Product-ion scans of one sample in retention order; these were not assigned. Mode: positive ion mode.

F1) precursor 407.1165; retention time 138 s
mass/charge, norm. int.
407.1156, 100
245.0443, 27
114.0662, 3
72.0159, 3

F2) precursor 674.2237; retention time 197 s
mass/charge, norm. int.
674.2255, 24
617.1597, 7
465.1192, 7
458.5406, 4
447.1091, 9
411.1111, 4
404.0703, 4
384.1430, 4
327.0867, 8
313.0687, 7
301.0705, 7
285.0756, 11
175.2116, 4
165.0549, 18
163.0392, 22
70.0658, 100
50.0355, 3

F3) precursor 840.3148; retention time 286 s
mass/charge, norm. int.
838.5795, 3
640.9146, 3
599.9155, 4
569.1492, 20
533.1279, 5
411.3008, 3
391.2898, 3
290.9527, 3
231.0497, 4
219.8795, 3
204.0424, 3
195.0647, 5
177.0546, 100
171.9396, 3
145.0281, 3
127.0392, 16
109.0289, 3
107.9525, 2

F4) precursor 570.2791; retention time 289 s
mass/charge, norm. int.
496.2480, 5
425.1704, 2
373.1876, 14
367.0528, 2
355.1753, 30
337.1659, 8
316.0629, 2
229.1434, 100
213.0391, 3
211.1347, 3
178.0582, 38
177.0547, 56
165.1267, 3
163.0746, 3
147.1170, 3
145.0286, 5
137.0604, 3
127.0388, 12
109.0291, 8
101.0277, 2
85.0291, 2
81.0340, 3

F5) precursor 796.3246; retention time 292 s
mass/charge, norm. int.
569.1478, 10
423.8676, 3
357.0803, 4
202.9703, 3
195.0637, 3
178.0579, 6
177.0546, 100
163.0382, 4
135.8213, 3
127.0390, 10
109.0288, 5
99.0445, 3
81.0342, 3

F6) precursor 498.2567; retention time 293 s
mass/charge, norm. int.
498.2635, 30
348.7169, 3
322.2135, 7
301.1645, 100
284.1614, 5
267.1588, 17
234.1124, 13
229.1438, 4
227.1273, 22
210.1266, 5
193.1225, 8
192.1142, 3
189.1125, 4
177.0548, 11
107.0500, 3
97.1012, 5
84.0440, 2
81.0599, 3
81.0341, 4
53.0508, 2
52.9107, 2

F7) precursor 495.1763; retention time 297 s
mass/charge, norm. int.
495.1807, 24
449.1686, 100
439.2761, 7
386.6693, 7
335.1382, 31
271.8430, 6
165.0909, 10
131.8930, 7
95.0701, 6
70.0478, 5

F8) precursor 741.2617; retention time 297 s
mass/charge, norm. int.
741.2559, 100
569.1172, 7
533.7367, 6
361.1103, 19
177.0548, 20
154.0556, 6
129.0188, 6
105.0172, 8

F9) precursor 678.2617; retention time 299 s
mass/charge, norm. int.
569.1490, 12
323.1480, 3
311.7904, 4
213.0397, 4
195.0659, 5
190.1692, 3
177.0547, 100
172.2207, 3
170.1296, 3
127.0390, 10
109.0285, 6

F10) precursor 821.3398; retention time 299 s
mass/charge, norm. int.
595.2289, 4
409.1627, 8
243.1016, 7
241.0847, 6
217.0865, 5
205.0856, 16
177.0911, 8
177.0549, 6
175.0755, 87
167.0702, 24
163.0751, 11
137.0597, 100
136.0762, 4

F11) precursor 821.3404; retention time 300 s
mass/charge, norm. int.
747.1355, 3
619.2478, 3
421.1638, 2
409.1633, 5
397.1645, 3
395.1474, 3
393.1295, 2
389.1386, 2
381.1335, 3
365.1397, 2
273.1115, 4
269.1181, 2
255.1021, 3
245.1171, 3
243.1013, 5
241.0853, 4
231.1012, 4
223.0957, 4
217.0861, 6
207.1013, 7
205.0860, 22
199.0743, 2
191.0709, 3
187.0757, 5
181.0864, 3
181.0497, 2
179.0703, 10
177.0911, 8
177.0555, 4
175.0754, 89
167.0703, 25
163.0753, 12
161.0594, 3
160.0519, 2
145.0647, 5
137.0598, 100

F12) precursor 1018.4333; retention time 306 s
mass/charge, norm. int.
545.2195, 3
401.1600, 13
385.1637, 4
383.1501, 13
371.1489, 11
369.1327, 4
367.1549, 5
365.1388, 15
351.1598, 3
339.1218, 11
329.1392, 4
307.0958, 5
247.0966, 3
235.0967, 7
231.1018, 4
229.0861, 3
213.0906, 5
211.0753, 4
209.0807, 8
207.1022, 4
207.0654, 9
205.0860, 18
203.0700, 20
195.0645, 13
193.0860, 100
191.0703, 17
187.0754, 17
181.0861, 7
179.0703, 6
177.0911, 5
177.0548, 11
175.0754, 22
167.0703, 39
163.0392, 11
137.0598, 42
85.0291, 3

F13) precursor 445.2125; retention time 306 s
mass/charge, norm. int.
445.2097, 100
427.2017, 17
336.0923, 4
330.1251, 4
319.1073, 23
301.0959, 51
299.0003, 4
297.8957, 4
283.0853, 46
257.1066, 9
239.0965, 5
139.0263, 4
106.0229, 4
76.0815, 5

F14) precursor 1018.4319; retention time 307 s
mass/charge, norm. int.
401.1594, 11
385.1663, 3
383.1488, 17
371.1488, 14
367.1532, 5
365.1385, 14
339.1233, 9
333.1125, 3
307.0969, 3
249.1125, 3
235.0968, 4
231.1012, 3
229.0861, 3
217.0864, 3
213.0908, 8
211.0759, 4
209.0808, 7
207.1002, 4
207.0652, 8
205.0860, 26
203.0703, 24
195.0653, 12
193.0860, 100
191.0704, 17
187.0756, 15
181.0861, 6
179.0705, 7
177.0911, 7
177.0548, 8
175.0754, 26
173.0603, 3
167.0703, 43
163.0751, 4
163.0391, 10
161.0600, 3
137.0598, 44

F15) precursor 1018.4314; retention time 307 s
mass/charge, norm. int.
401.1606, 10
385.1652, 3
383.1489, 14
371.1493, 15
369.1336, 3
367.1526, 6
365.1379, 16
341.1382, 5
339.1234, 9
307.0958, 3
247.0969, 3
235.0959, 8
231.1014, 3
229.0859, 4
213.0909, 4
211.0752, 3
209.0806, 7
207.1022, 3
207.0651, 10
205.0861, 21
203.0703, 22
201.0912, 3
195.0653, 14
193.0861, 100
191.0699, 16
187.0754, 16
181.0858, 5
179.0702, 7
177.0912, 5
177.0548, 9
175.0754, 28
167.0704, 42
163.0756, 3
163.0386, 11
161.0595, 3
137.0598, 42

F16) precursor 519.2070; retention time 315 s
mass/charge, norm. int.
519.2059, 100
475.2140, 84
433.2112, 6
397.1858, 10
396.7488, 6
348.0804, 5
301.1619, 93
241.0347, 6
182.9199, 5
163.0391, 10
57.9614, 5

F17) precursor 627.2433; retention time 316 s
mass/charge, norm. int.
627.2351, 2
583.2501, 3
465.1867, 31
463.2086, 2
447.1769, 23
421.1965, 5
303.1339, 100
301.1544, 3
285.1234, 23
259.1432, 3
241.1322, 2
233.0922, 49
215.0801, 3
189.1026, 2
127.0396, 4
85.0290, 6

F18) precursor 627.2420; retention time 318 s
mass/charge, norm. int.
627.2371, 3
583.2448, 4
465.1871, 38
447.1770, 22
421.1982, 3
303.1339, 100
285.1235, 32
259.1440, 3
241.1337, 9
233.0921, 40
215.0827, 3
145.0497, 2
127.0391, 2
97.0287, 2
85.0289, 4

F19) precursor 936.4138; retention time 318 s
mass/charge, norm. int.
569.1502, 22
533.1272, 3
446.6615, 3
340.9553, 3
213.0417, 4
211.1696, 19
193.1588, 22
177.0546, 100
147.0444, 3
145.0292, 5
127.0387, 6
121.1015, 4
109.0292, 5
99.0812, 11
80.0978, 2
71.0432, 2

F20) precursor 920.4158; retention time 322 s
mass/charge, norm. int.
569.1500, 18
551.1376, 3
533.1278, 2
339.0722, 2
285.0765, 2
231.0498, 2
213.0397, 3
195.0647, 2
177.1642, 11
177.0546, 100
145.0283, 2
127.0392, 7
121.1012, 2
109.0288, 4

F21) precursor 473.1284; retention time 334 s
mass/charge, norm. int.
279.0338, 4
277.0534, 8
249.0442, 4
249.0216, 47
237.0256, 3
235.0073, 4
231.0115, 4
221.0272, 5
216.0426, 8
207.1021, 5
181.1040, 2
179.0706, 34
177.0909, 11
165.0912, 14
163.0759, 7
137.0598, 100
59.9205, 2

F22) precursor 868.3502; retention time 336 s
mass/charge, norm. int.
745.8386, 4
635.2300, 4
596.4321, 4
569.1520, 21
481.1016, 4
418.3035, 3
347.3870, 3
339.0703, 3
322.7413, 4
256.2836, 4
213.0399, 4
195.0643, 5
177.0548, 100
145.0283, 6
127.0391, 13
113.1126, 3
102.1295, 3
78.0800, 3
76.0874, 3

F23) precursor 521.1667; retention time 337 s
mass/charge, norm. int.
521.1635, 59
477.1731, 100
463.5182, 3
459.7920, 3
435.1630, 42
417.1487, 6
241.0051, 3
177.0550, 7
167.2066, 3
67.9275, 3
53.0628, 3

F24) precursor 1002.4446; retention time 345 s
mass/charge, norm. int.
917.6124, 6
792.1964, 7
745.6578, 8
727.2791, 7
668.8982, 7
616.1585, 7
598.1393, 8
562.1182, 24
559.4587, 7
385.1632, 8
383.1483, 10
371.1479, 14
369.1702, 10
365.1397, 16
339.1247, 8
235.0968, 9
215.1069, 9
209.0808, 8
207.0654, 13
206.0453, 67
205.0866, 19
203.0704, 24
195.0650, 14
193.1594, 12
193.0859, 100
191.0702, 20
187.0752, 14
179.0701, 10
178.8696, 6
177.0907, 11
177.0549, 48
175.0753, 18
167.0704, 51
163.0757, 28
163.0390, 11
137.0596, 46

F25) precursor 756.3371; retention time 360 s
mass/charge, norm. int.
747.0775, 4
724.3077, 16
681.9403, 2
650.2406, 3
562.2555, 3
506.1937, 19
488.1834, 8
409.1772, 5
397.1771, 3
353.1133, 9
341.1141, 9
308.1819, 2
184.0734, 100
166.0862, 21
138.0916, 4
124.1589, 2
86.0971, 5

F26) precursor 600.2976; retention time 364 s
mass/charge, norm. int.
600.2966, 5
525.2648, 6
483.2908, 4
453.2418, 100
385.1781, 4
384.1705, 16
368.2275, 11
350.2146, 15
344.1405, 7
333.1895, 4
286.9647, 3
282.1526, 7
277.2768, 3
275.2005, 13
271.1126, 4
270.1032, 8
231.0425, 5
195.8718, 3
92.8678, 3
81.0708, 4
77.8988, 3

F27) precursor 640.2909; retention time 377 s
mass/charge, norm. int.
323.0781, 100
306.0739, 10
288.0644, 3
274.1032, 5
261.0962, 3
260.0468, 4
248.0466, 7
243.0845, 10
194.0357, 41
177.0331, 22
149.0385, 3
145.0610, 7
132.0533, 7
130.0500, 4

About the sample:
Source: Elettaria cardamomum
Instrument: Orbitrap Fusion
Material: leaf
Setting: botanical garden, adult live plants
Study: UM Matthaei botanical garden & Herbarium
